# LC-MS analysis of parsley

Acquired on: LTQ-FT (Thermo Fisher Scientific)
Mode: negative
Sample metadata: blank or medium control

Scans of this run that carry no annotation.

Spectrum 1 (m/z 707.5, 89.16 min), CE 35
M/Z, Intensity (%)
277.2, 69
279.2, 100
445.3, 21
447.3, 15
523.5, 5
688.7, 6
689.4, 6

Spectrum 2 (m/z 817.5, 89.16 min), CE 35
M/Z, Intensity (%)
537.3, 100
538.4, 11
561.3, 41
562.3, 9
743.3, 4

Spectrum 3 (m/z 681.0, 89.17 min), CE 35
M/Z, Intensity (%)
281.0, 33
331.2, 25
381.2, 27
431.1, 33
470.7, 27
480.9, 20
507.6, 21
521.6, 22
531.3, 24
603.3, 47
621.0, 25
622.9, 21
624.7, 30
634.0, 31
637.6, 33
661.0, 23
662.5, 27
663.6, 100

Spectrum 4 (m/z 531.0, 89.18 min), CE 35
M/Z, Intensity (%)
169.1, 15
217.2, 17
280.4, 17
281.1, 31
331.1, 49
435.2, 19
457.5, 15
469.4, 16
470.7, 32
471.4, 16
472.3, 23
485.2, 24
486.3, 36
494.4, 21
495.3, 20
511.1, 36
512.3, 50
513.3, 100

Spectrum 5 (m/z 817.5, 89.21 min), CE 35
M/Z, Intensity (%)
537.3, 100
538.4, 18
561.3, 50
562.2, 13
659.6, 4
771.0, 6
786.1, 5
797.0, 5

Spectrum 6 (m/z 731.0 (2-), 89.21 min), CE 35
M/Z, Intensity (%)
255.2, 37
281.0, 33
293.3, 50
325.2, 100
331.0, 18
369.2, 34
381.1, 20
462.4, 22
531.1, 22
551.8, 20
663.2, 21
665.1, 21
685.1, 23
687.6, 26
703.6, 23
712.5, 60
713.3, 24
717.0, 27

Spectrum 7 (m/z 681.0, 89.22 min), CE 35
M/Z, Intensity (%)
263.5, 22
265.0, 19
281.2, 50
323.2, 47
331.1, 29
430.6, 40
480.9, 35
549.0, 17
609.7, 35
610.9, 20
616.9, 30
617.6, 33
620.2, 29
622.3, 30
636.4, 27
648.6, 21
661.2, 41
662.7, 100

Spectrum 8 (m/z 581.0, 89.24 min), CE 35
M/Z, Intensity (%)
267.5, 17
269.1, 23
281.1, 30
319.0, 50
331.1, 58
381.1, 44
453.4, 15
477.4, 18
513.2, 18
518.4, 14
519.7, 23
520.7, 15
521.5, 31
535.0, 23
537.4, 75
561.1, 29
562.3, 72
563.3, 100

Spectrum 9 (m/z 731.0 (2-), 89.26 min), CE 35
M/Z, Intensity (%)
255.2, 45
281.1, 27
293.2, 45
304.4, 16
325.3, 100
331.3, 16
369.3, 14
401.3, 14
423.4, 25
430.8, 16
482.7, 16
494.2, 17
671.2, 27
684.3, 29
686.1, 15
687.1, 15
712.5, 57
713.3, 49

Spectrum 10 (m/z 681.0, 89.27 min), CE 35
M/Z, Intensity (%)
268.9, 20
279.3, 40
281.1, 24
330.6, 25
431.3, 58
437.3, 31
445.3, 33
561.5, 33
595.3, 28
634.3, 27
636.7, 35
637.5, 41
643.4, 21
649.4, 46
662.4, 100
663.4, 80
664.3, 27
670.9, 37

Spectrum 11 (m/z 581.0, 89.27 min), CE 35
M/Z, Intensity (%)
268.7, 24
280.9, 40
331.0, 32
381.0, 67
417.2, 28
437.7, 27
491.9, 37
493.6, 37
518.4, 47
519.5, 87
534.4, 41
535.3, 26
536.4, 100
537.7, 49
543.5, 32
545.2, 80
562.5, 53
563.5, 96

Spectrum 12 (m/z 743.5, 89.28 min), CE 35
M/Z, Intensity (%)
255.4, 5
277.2, 8
279.2, 5
280.2, 10
414.3, 5
507.3, 11
508.4, 61
509.4, 51
681.0, 100
701.6, 6
725.0, 8

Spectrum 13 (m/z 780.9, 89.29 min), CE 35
M/Z, Intensity (%)
280.9, 17
318.6, 15
331.3, 16
359.1, 11
524.5, 33
531.1, 38
539.5, 15
549.9, 15
575.3, 12
578.7, 18
581.1, 19
712.3, 11
734.7, 40
742.2, 13
753.8, 12
762.6, 100
763.6, 41
773.4, 15

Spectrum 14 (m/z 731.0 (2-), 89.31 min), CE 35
M/Z, Intensity (%)
229.2, 14
255.2, 60
281.2, 15
293.1, 46
325.2, 100
331.2, 53
423.3, 20
481.1, 16
483.1, 15
531.0, 28
581.1, 14
670.8, 22
694.4, 16
699.8, 16
711.2, 16
712.5, 43
713.3, 18
714.2, 32

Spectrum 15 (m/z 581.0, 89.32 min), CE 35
M/Z, Intensity (%)
281.0, 52
331.0, 33
364.4, 18
381.1, 96
436.7, 22
493.4, 21
505.4, 18
513.0, 22
521.5, 38
522.9, 18
534.4, 37
536.3, 100
537.3, 48
539.5, 25
561.2, 58
562.4, 26
563.6, 55
567.5, 18

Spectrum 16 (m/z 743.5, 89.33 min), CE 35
M/Z, Intensity (%)
255.4, 6
279.3, 8
280.3, 7
281.4, 8
391.7, 4
413.4, 5
414.4, 7
501.4, 5
503.5, 5
507.4, 26
508.4, 59
509.3, 43
681.0, 100
699.3, 5
701.0, 6

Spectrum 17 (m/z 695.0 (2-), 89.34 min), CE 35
M/Z, Intensity (%)
279.3, 6
631.0, 100
650.5, 6
676.5, 9

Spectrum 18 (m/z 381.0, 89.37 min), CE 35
M/Z, Intensity (%)
119.0, 16
169.0, 38
253.1, 11
267.1, 10
291.1, 24
294.2, 11
309.3, 12
319.2, 16
331.1, 10
335.0, 16
337.2, 91
352.1, 16
353.3, 18
361.0, 10
362.3, 27
363.3, 100
364.0, 17
381.1, 24

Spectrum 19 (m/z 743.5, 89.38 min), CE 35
M/Z, Intensity (%)
255.2, 13
279.3, 5
280.6, 5
414.3, 5
507.4, 18
508.3, 67
509.4, 39
639.3, 4
681.0, 100
701.2, 7
724.9, 6

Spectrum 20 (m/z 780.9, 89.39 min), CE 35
M/Z, Intensity (%)
289.2, 19
318.9, 20
330.7, 70
432.3, 21
473.8, 26
530.9, 31
540.3, 27
581.0, 34
594.8, 19
661.4, 25
672.7, 16
686.2, 38
696.8, 17
715.1, 19
720.6, 41
744.4, 27
747.0, 70
762.6, 100

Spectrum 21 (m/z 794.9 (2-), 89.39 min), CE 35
M/Z, Intensity (%)
731.0, 100
748.5, 33
775.2, 10
776.7, 5

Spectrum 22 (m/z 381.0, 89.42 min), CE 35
M/Z, Intensity (%)
119.0, 35
123.0, 15
169.1, 36
231.0, 41
309.3, 20
313.2, 20
318.6, 11
319.4, 24
323.2, 11
331.2, 22
335.1, 13
336.9, 33
337.5, 100
345.2, 17
360.9, 14
362.3, 63
363.2, 49
381.1, 85

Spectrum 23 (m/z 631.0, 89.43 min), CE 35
M/Z, Intensity (%)
281.1, 100
331.0, 62
332.1, 11
381.2, 45
431.1, 49
434.4, 12
481.1, 12
540.2, 15
544.6, 18
576.7, 24
584.3, 11
585.1, 26
585.8, 14
587.6, 14
611.1, 17
612.6, 37
613.5, 22
614.3, 11

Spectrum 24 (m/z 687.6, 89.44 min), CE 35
M/Z, Intensity (%)
461.5, 4
641.7, 100

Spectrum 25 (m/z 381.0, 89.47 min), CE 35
M/Z, Intensity (%)
119.0, 19
169.1, 15
170.1, 6
230.9, 17
264.2, 7
283.4, 6
313.2, 6
319.4, 12
321.3, 8
323.2, 6
335.2, 6
337.2, 100
338.2, 9
346.6, 7
362.1, 40
363.4, 73
365.0, 6
381.1, 21

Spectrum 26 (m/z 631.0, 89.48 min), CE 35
M/Z, Intensity (%)
281.0, 91
283.1, 20
312.3, 25
331.0, 58
337.2, 21
369.0, 33
381.1, 82
391.7, 41
431.3, 61
471.2, 49
481.1, 22
527.4, 22
564.6, 20
583.8, 51
585.2, 42
594.5, 61
612.4, 100
613.4, 40

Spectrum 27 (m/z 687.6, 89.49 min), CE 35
M/Z, Intensity (%)
641.5, 100
643.8, 6

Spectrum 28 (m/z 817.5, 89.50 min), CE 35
M/Z, Intensity (%)
480.1, 5
510.0, 4
537.4, 57
538.4, 100
539.5, 29
561.4, 53
562.4, 41
563.4, 13
574.2, 13
621.0, 7
750.0, 7
758.3, 4
768.5, 5
772.3, 19
800.0, 12
800.8, 6
801.5, 6

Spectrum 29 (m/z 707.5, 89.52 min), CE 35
M/Z, Intensity (%)
277.3, 56
279.3, 100
427.2, 5
445.4, 8
447.3, 6
673.6, 5
686.9, 4
689.3, 7

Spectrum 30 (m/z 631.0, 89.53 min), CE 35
M/Z, Intensity (%)
218.7, 29
281.0, 57
326.3, 26
331.2, 100
381.2, 56
382.2, 23
431.2, 42
445.3, 36
460.3, 23
551.3, 31
570.5, 32
584.4, 27
585.3, 42
587.5, 57
595.4, 24
600.7, 20
612.2, 74
613.2, 30

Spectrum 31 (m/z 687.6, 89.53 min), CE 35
M/Z, Intensity (%)
305.1, 6
496.1, 9
560.3, 4
581.0, 5
597.6, 4
619.2, 4
641.2, 13
641.8, 100
666.8, 9
669.6, 10
671.2, 5

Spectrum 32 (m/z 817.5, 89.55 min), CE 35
M/Z, Intensity (%)
367.0, 6
537.3, 100
538.4, 91
539.4, 41
561.3, 39
562.4, 53
563.3, 10
638.5, 6
713.8, 6
763.5, 6
772.2, 32
774.5, 8
782.6, 7
798.0, 10
798.9, 8
800.2, 25
801.6, 8
817.5, 7

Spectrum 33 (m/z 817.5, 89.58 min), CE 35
M/Z, Intensity (%)
537.4, 100
538.5, 13
561.3, 48
562.4, 10
579.1, 9
689.0, 5
772.7, 5
773.6, 8

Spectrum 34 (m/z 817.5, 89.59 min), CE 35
M/Z, Intensity (%)
422.6, 4
457.2, 9
537.2, 70
538.3, 100
539.4, 8
561.4, 21
562.3, 53
563.1, 5
753.2, 5
759.8, 9
772.1, 50
772.9, 5
782.5, 8
800.1, 20
801.4, 10
804.0, 5

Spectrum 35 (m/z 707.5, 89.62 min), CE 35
M/Z, Intensity (%)
277.3, 66
279.3, 100
445.3, 14
447.3, 10
645.8, 6
661.0, 5
689.7, 9

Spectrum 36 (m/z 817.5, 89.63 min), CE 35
M/Z, Intensity (%)
537.3, 100
561.2, 64
562.2, 14
773.3, 4

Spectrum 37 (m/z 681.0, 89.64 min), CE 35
M/Z, Intensity (%)
249.3, 33
279.4, 48
281.1, 24
331.0, 52
368.8, 55
380.9, 51
419.3, 36
577.1, 51
612.3, 48
617.7, 29
618.7, 24
621.4, 41
626.7, 28
634.3, 40
635.3, 67
644.4, 42
662.6, 100
663.6, 74

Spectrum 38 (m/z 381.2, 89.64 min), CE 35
M/Z, Intensity (%)
118.9, 18
122.9, 8
169.0, 18
231.1, 20
279.3, 5
291.5, 4
313.6, 9
319.3, 9
321.2, 8
334.9, 6
337.3, 100
362.0, 11
363.4, 68
377.2, 5
381.3, 17

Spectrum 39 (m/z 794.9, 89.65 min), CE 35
M/Z, Intensity (%)
420.3, 4
470.2, 4
731.1, 100
748.5, 50
774.8, 6

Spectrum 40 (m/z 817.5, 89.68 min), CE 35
M/Z, Intensity (%)
537.3, 100
538.2, 8
561.4, 42
562.2, 5
799.3, 5

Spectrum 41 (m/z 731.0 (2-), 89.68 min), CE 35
M/Z, Intensity (%)
219.0, 12
255.4, 49
279.3, 14
280.8, 19
293.2, 47
325.3, 100
331.2, 20
369.3, 12
423.0, 15
531.4, 12
554.9, 12
594.7, 13
684.2, 30
689.6, 10
690.8, 10
712.0, 15
712.9, 36
713.7, 10

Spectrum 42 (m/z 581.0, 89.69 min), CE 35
M/Z, Intensity (%)
231.0, 26
281.1, 53
331.0, 100
381.0, 46
391.6, 30
512.2, 21
513.8, 23
518.2, 54
520.4, 28
521.2, 69
534.0, 30
535.8, 32
536.7, 33
537.4, 31
545.5, 51
562.5, 53
563.5, 28
581.3, 21

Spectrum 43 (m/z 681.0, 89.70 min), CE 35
M/Z, Intensity (%)
275.3, 28
319.0, 26
368.9, 30
380.9, 31
431.3, 29
441.5, 25
481.0, 63
591.1, 28
613.3, 31
621.9, 24
634.2, 55
634.9, 51
641.0, 57
658.8, 55
661.2, 61
662.4, 100
663.1, 70
663.8, 28

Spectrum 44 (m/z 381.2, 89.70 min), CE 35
M/Z, Intensity (%)
118.9, 16
122.9, 12
169.0, 22
231.0, 26
267.5, 12
269.4, 6
293.2, 8
313.4, 14
319.2, 9
321.2, 8
337.3, 100
339.4, 6
345.2, 7
353.3, 23
361.2, 13
362.3, 9
363.4, 57
381.1, 42

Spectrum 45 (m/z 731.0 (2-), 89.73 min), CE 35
M/Z, Intensity (%)
249.1, 15
255.3, 63
268.9, 19
281.0, 28
293.3, 95
325.4, 85
331.2, 32
368.6, 26
381.1, 21
418.8, 14
463.3, 15
465.6, 14
478.1, 15
605.7, 14
684.4, 100
704.3, 45
713.0, 22
731.3, 30

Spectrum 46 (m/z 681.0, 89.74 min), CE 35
M/Z, Intensity (%)
219.0, 55
269.1, 41
281.1, 44
331.1, 49
407.4, 61
480.9, 39
554.7, 43
555.7, 34
562.2, 44
575.5, 38
619.2, 51
636.0, 57
637.2, 42
661.0, 42
662.4, 100
663.6, 65
671.7, 49
680.7, 60

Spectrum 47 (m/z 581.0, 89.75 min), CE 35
M/Z, Intensity (%)
209.0, 18
269.3, 34
281.1, 30
331.2, 34
479.9, 19
485.5, 22
488.5, 29
493.5, 46
511.3, 20
519.5, 26
521.7, 34
523.7, 27
534.3, 51
535.3, 53
536.5, 42
537.5, 51
562.6, 22
563.6, 100

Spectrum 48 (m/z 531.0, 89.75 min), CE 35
M/Z, Intensity (%)
169.0, 33
269.0, 31
280.9, 40
331.1, 100
434.3, 43
463.4, 40
468.2, 35
469.3, 31
470.2, 51
471.2, 34
473.3, 38
484.7, 73
485.3, 30
486.2, 39
494.2, 78
511.3, 28
512.3, 69
513.3, 40

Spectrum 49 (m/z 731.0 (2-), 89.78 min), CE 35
M/Z, Intensity (%)
255.4, 72
281.0, 42
293.2, 81
325.3, 100
331.0, 37
381.2, 26
467.7, 19
481.2, 17
531.0, 34
581.0, 27
607.0, 20
631.2, 18
667.1, 18
684.4, 25
711.0, 22
712.4, 24
713.5, 61
731.2, 21

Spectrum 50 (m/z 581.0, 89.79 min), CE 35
M/Z, Intensity (%)
281.1, 32
331.3, 13
380.8, 18
384.2, 16
485.4, 15
512.9, 20
519.2, 20
521.2, 29
522.0, 20
523.3, 27
534.2, 30
535.3, 21
536.6, 24
537.3, 39
545.4, 18
547.4, 25
562.4, 77
563.4, 100

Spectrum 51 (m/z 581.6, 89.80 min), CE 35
M/Z, Intensity (%)
281.0, 22
331.0, 39
381.1, 22
405.4, 12
437.3, 18
465.4, 17
493.5, 19
507.9, 17
518.9, 25
520.0, 23
521.7, 13
523.6, 19
535.2, 29
537.0, 15
537.9, 22
540.9, 13
563.5, 100
564.4, 15

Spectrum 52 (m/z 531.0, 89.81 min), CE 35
M/Z, Intensity (%)
169.0, 29
219.0, 28
269.1, 25
276.9, 32
281.1, 78
331.1, 40
381.0, 23
427.5, 23
433.1, 23
467.1, 23
469.3, 44
479.3, 22
486.2, 30
487.4, 100
511.0, 27
512.3, 95
513.3, 86
514.3, 23

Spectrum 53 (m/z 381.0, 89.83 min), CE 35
M/Z, Intensity (%)
118.9, 19
169.0, 43
181.1, 12
230.9, 25
253.6, 21
267.0, 14
307.5, 14
319.2, 48
321.3, 12
336.3, 33
337.4, 84
339.5, 11
345.7, 12
353.3, 12
362.3, 79
363.3, 100
365.5, 11
381.1, 31

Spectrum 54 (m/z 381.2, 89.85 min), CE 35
M/Z, Intensity (%)
118.9, 33
169.0, 45
231.1, 28
253.2, 17
291.3, 7
293.3, 15
295.3, 12
319.3, 20
321.4, 8
331.2, 20
335.4, 11
337.2, 100
341.2, 15
353.2, 10
361.2, 15
362.1, 17
363.3, 90
381.2, 27

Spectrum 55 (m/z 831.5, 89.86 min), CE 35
M/Z, Intensity (%)
255.5, 23
279.2, 26
391.1, 51
483.4, 25
553.4, 100
571.4, 24
621.8, 12
686.4, 14
748.9, 14
759.4, 23
761.4, 13
765.4, 11
787.4, 44
789.9, 20
793.3, 10
813.0, 27
814.2, 16
816.7, 14

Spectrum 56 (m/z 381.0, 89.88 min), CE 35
M/Z, Intensity (%)
118.9, 52
169.0, 40
231.1, 12
239.8, 6
277.1, 7
309.1, 8
313.3, 19
317.4, 11
319.4, 26
321.4, 17
333.5, 8
335.2, 10
337.4, 100
344.4, 10
362.4, 25
363.4, 99
364.3, 8
381.1, 41

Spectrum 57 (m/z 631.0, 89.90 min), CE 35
M/Z, Intensity (%)
219.0, 21
281.1, 84
302.4, 31
331.1, 100
369.0, 36
381.0, 48
431.1, 40
473.2, 16
513.1, 32
551.8, 19
584.2, 51
591.1, 19
594.4, 38
597.3, 21
602.1, 22
612.5, 76
613.5, 25
614.2, 18

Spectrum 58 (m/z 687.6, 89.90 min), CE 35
M/Z, Intensity (%)
580.1, 4
619.2, 5
641.6, 100
647.3, 4
651.4, 10
666.9, 9
669.3, 17
671.7, 6

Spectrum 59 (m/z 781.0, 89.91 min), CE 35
M/Z, Intensity (%)
237.1, 5
269.2, 7
319.2, 7
381.3, 6
430.9, 5
481.5, 22
550.6, 11
592.0, 6
631.4, 9
633.9, 9
636.3, 7
637.1, 11
716.8, 10
721.1, 8
736.6, 9
741.2, 7
744.5, 8
762.7, 100

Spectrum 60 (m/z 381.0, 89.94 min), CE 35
M/Z, Intensity (%)
119.0, 17
167.1, 13
169.0, 51
230.9, 67
253.4, 13
267.2, 14
279.2, 9
313.4, 20
319.3, 13
321.5, 17
322.3, 11
335.0, 11
336.4, 14
337.4, 100
362.5, 65
363.2, 68
365.3, 10
381.2, 31
